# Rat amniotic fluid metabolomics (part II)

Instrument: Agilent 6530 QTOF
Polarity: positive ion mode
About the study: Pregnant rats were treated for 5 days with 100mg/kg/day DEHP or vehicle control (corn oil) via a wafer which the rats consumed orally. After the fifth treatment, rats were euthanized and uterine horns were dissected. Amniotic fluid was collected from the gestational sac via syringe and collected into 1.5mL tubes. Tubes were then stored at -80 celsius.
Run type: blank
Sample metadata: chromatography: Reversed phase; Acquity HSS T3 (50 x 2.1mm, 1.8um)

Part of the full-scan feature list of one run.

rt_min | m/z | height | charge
23.06 | 311.238 | 3.6e3 | -
23.07 | 74.097 | 2.4e4 | -
23.07 | 71.086 | 2.0e4 | -
23.07 | 410.257 | 1.9e4 | 2
23.07 | 464.374 | 1.6e4 | -
23.07 | 512.362 | 1.2e4 | 2
23.07 | 386.248 | 1.2e4 | 2
23.07 | 57.071 | 1.2e4 | -
23.07 | 279.160 | 1.0e4 | -
23.07 | 422.328 | 9.6e3 | 1
23.07 | 863.632 | 6.1e3 | -
23.07 | 335.228 | 5.0e3 | -
23.07 | 823.577 | 4.4e3 | -
23.07 | 200.084 | 4.0e3 | -
23.07 | 707.494 | 3.8e3 | -
23.07 | 536.394 | 3.7e3 | -
23.08 | 475.239 | 2.7e4 | 1
23.08 | 149.023 | 2.4e4 | 1
23.08 | 493.210 | 2.3e4 | 1
23.08 | 235.633 | 2.2e4 | 2
23.08 | 358.133 | 1.7e4 | 1
23.08 | 429.243 | 1.5e4 | -
23.08 | 113.132 | 1.2e4 | -
23.08 | 518.234 | 7.9e3 | -
23.08 | 843.604 | 5.6e3 | -
23.08 | 513.869 | 4.3e3 | -
23.08 | 420.247 | 4.2e3 | -
23.09 | 485.361 | 4.7e3 | -
23.09 | 419.754 | 4.2e3 | -
23.09 | 441.337 | 3.8e3 | -
23.10 | 569.419 | 2.6e4 | 1
23.10 | 418.758 | 1.2e4 | -
23.10 | 374.248 | 1.1e4 | 2
23.10 | 497.366 | 4.7e3 | 1
23.10 | 842.583 | 4.2e3 | -
23.10 | 781.556 | 3.7e3 | -
23.11 | 287.237 | 1.6e4 | -
23.11 | 393.297 | 1.6e4 | -
23.11 | 338.237 | 1.5e4 | -
23.11 | 199.169 | 1.3e4 | -
23.11 | 499.376 | 1.1e4 | 1
23.11 | 535.373 | 8.7e3 | -
23.11 | 585.404 | 4.0e3 | -
23.11 | 341.245 | 2.0e4 | 1
23.11 | 181.157 | 7.2e3 | -
23.11 | 772.547 | 6.5e3 | 1
23.11 | 647.166 | 4.3e3 | -
23.11 | 567.412 | 3.7e3 | -
23.12 | 475.374 | 1.5e4 | -
23.12 | 548.387 | 9.8e3 | -
23.12 | 524.385 | 9.0e3 | -
23.12 | 550.395 | 6.9e3 | -
23.12 | 671.565 | 5.1e3 | -
23.13 | 423.322 | 1.3e4 | 1
23.13 | 646.427 | 9.1e3 | 1
23.13 | 326.237 | 7.6e3 | -
23.13 | 401.342 | 5.9e3 | -
23.14 | 314.237 | 2.3e4 | 2
23.14 | 318.232 | 2.3e4 | 2
23.14 | 653.428 | 2.1e4 | 1
23.14 | 756.552 | 1.8e4 | 1
23.14 | 299.258 | 1.7e4 | 1
23.14 | 340.214 | 9.7e3 | -
23.14 | 369.351 | 5.8e3 | 1
23.14 | 367.333 | 3.7e3 | -
23.15 | 538.422 | 1.8e4 | -
23.15 | 263.237 | 1.7e4 | 1
23.15 | 282.255 | 1.0e4 | -
23.15 | 523.431 | 9.1e3 | -
23.15 | 465.374 | 5.0e3 | -
23.15 | 245.226 | 3.9e3 | -
23.15 | 778.535 | 3.7e3 | 1
23.16 | 525.392 | 1.4e4 | 1
23.16 | 503.403 | 6.4e3 | -
23.16 | 309.745 | 5.5e3 | -
23.16 | 483.346 | 1.5e4 | -
23.16 | 560.405 | 1.3e4 | -
23.16 | 541.374 | 9.9e3 | -
23.16 | 417.750 | 8.8e3 | -
23.16 | 562.415 | 5.6e3 | -
23.16 | 515.358 | 4.6e3 | -
23.16 | 162.116 | 4.5e3 | -
23.16 | 535.390 | 4.0e3 | -
23.16 | 487.372 | 3.9e3 | -
23.17 | 613.426 | 2.7e4 | 1
23.17 | 182.630 | 2.6e4 | 2
23.17 | 382.228 | 2.3e4 | 1
23.17 | 575.466 | 2.0e4 | 1
23.17 | 369.232 | 1.4e4 | -
23.17 | 639.455 | 1.2e4 | 1
23.17 | 329.242 | 1.1e4 | -
23.17 | 629.470 | 1.1e4 | 1
23.17 | 856.565 | 1.0e4 | 1
23.17 | 929.719 | 1.0e4 | 1
23.17 | 880.567 | 9.3e3 | 1
23.17 | 881.750 | 8.8e3 | -
23.17 | 836.544 | 7.6e3 | -
23.17 | 501.385 | 7.4e3 | 1
23.17 | 427.250 | 7.3e3 | 1
23.17 | 891.713 | 7.1e3 | -
